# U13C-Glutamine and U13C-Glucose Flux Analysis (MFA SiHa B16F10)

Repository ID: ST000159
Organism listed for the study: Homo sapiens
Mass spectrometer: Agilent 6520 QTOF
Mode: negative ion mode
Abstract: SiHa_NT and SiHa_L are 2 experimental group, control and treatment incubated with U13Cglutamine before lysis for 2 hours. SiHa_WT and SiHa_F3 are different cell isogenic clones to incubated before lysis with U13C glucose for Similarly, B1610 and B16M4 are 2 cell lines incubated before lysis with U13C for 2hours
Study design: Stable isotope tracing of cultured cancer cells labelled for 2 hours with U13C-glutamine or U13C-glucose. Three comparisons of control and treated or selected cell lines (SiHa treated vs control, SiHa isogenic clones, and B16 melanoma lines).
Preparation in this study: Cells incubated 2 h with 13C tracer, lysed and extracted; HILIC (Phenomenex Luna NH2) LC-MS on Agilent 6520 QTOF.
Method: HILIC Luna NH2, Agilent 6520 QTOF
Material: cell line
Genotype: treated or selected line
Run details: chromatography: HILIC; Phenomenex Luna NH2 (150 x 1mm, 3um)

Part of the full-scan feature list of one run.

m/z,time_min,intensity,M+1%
134.972,11.06,1.4e3,-
156.952,11.07,2.2e3,-
181.005,11.07,1.6e3,-
233.044,11.11,1.4e3,-
331.266,11.11,1.3e3,-
275.106,11.11,1.1e3,-
221.052,11.11,1.0e3,-
289.067,11.12,1.3e3,-
227.200,11.12,1.2e3,-
196.071,11.12,1.1e3,-
236.067,11.12,1.1e3,-
352.863,11.12,9.9e2,-
352.859,11.14,1.2e3,-
294.903,11.16,2.8e3,-
228.931,11.16,2.2e3,-
354.858,11.16,9.4e2,-
294.901,11.17,2.7e3,-
334.896,11.17,1.6e3,-
336.906,11.17,1.4e3,-
246.898,11.17,9.6e2,-
238.955,11.17,9.6e2,-
174.061,11.22,1.1e3,-
222.931,11.22,1.1e3,-
392.938,11.24,1.0e3,-
180.953,11.24,9.5e2,-
257.047,11.26,2.2e3,-
176.928,11.27,1.6e3,-
247.035,11.32,3.2e3,-
289.063,11.32,1.4e3,-
139.042,11.36,2.7e3,-
302.949,11.37,1.4e3,-
442.135,11.39,1.8e3,-
211.075,11.39,1.3e3,-
238.959,11.39,1.1e3,-
120.036,11.39,9.9e2,-
320.970,11.41,1.2e3,-
330.995,11.41,1.1e3,-
443.131,11.42,2.1e3,-
304.937,11.42,1.5e3,-
635.208,11.42,1.0e3,-
